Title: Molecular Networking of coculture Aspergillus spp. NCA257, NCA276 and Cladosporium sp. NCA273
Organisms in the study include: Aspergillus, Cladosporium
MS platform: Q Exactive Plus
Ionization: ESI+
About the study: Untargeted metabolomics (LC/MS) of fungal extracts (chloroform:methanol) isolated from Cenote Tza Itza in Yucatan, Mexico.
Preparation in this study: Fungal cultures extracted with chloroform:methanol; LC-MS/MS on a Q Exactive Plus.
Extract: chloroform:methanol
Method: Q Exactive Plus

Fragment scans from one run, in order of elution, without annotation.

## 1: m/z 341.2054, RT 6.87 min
341.2056 100
324.1988 5
323.1950 28
229.0806 6
163.0751 1
95.0853 1
62.9819 26
59.8864 2

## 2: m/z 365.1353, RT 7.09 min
365.1387 100
307.2649 2
268.2209 1
243.0982 9
229.1428 6
203.0520 22
185.1169 2
185.0420 6
159.9673 3
158.9639 15
129.0542 7
111.0438 8
101.0594 2
91.9801 3
91.0542 2
90.9766 41
66.0507 1
59.9495 4
59.9464 6
50.9133 1

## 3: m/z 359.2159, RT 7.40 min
359.2145 8
341.2078 20
243.0963 6
229.0806 11
217.0812 20
205.0809 7
188.0786 13
187.1067 10
187.0704 8
178.0939 10
177.0906 8
163.0754 4
159.0392 13
145.0235 65
135.9741 4
131.0078 22
116.9923 23
103.9844 100
91.0541 4
77.9688 55
62.9819 85
61.9741 40

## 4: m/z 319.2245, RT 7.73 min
319.2242 57
300.2679 14
184.8887 100
182.8948 5
159.9166 3
133.1013 4
100.0754 5
90.9765 14
81.0699 4
69.0227 4
64.9776 7
57.0703 3

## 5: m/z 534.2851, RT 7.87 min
250.1152 1
249.1119 12
129.0543 4
121.0649 3
119.0491 13
111.0440 3
106.0732 6
105.0698 100
99.0441 1
85.0282 2
83.0490 2
81.0336 2
69.0336 4

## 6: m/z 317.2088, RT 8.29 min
317.2085 100
315.2156 3
300.2666 5
256.2625 3
203.1267 4
139.1113 3
138.8769 2
121.1003 3
95.0847 2
81.0696 3
71.0854 3
69.0698 2
57.0703 3

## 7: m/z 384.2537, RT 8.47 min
384.2535 100
382.4422 3
354.3169 2
225.1684 2
220.2110 2
147.1155 1
135.1163 2
119.0834 1
97.8604 2
96.9182 2
95.0852 2
91.9747 1
84.1072 2
81.0699 2
76.0018 2
71.0857 2
66.8860 2
63.0303 2
59.0494 3
57.0701 3

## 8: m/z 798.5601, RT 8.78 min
739.4886 6
617.5041 3
616.4990 34
615.4948 100
614.4828 21
613.4794 9
575.5029 3
483.2473 2
195.0028 5
184.0731 92
146.9816 39
109.1012 4
97.1013 2
96.9184 1
95.0854 4
86.0964 37
85.1012 3
81.0698 3
71.0856 3
71.0731 3
59.0494 4
57.0702 3

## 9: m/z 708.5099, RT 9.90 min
663.4501 1
608.3937 7
607.3885 15
552.3328 25
551.3281 61
497.2732 1
496.2691 29
495.2653 100
440.2053 3
439.2030 13
327.0018 1
269.8442 1
184.0738 2
117.0909 5
115.0752 2
103.0386 1
101.0709 2
85.1012 2
71.0857 1
59.0495 13
57.0702 2
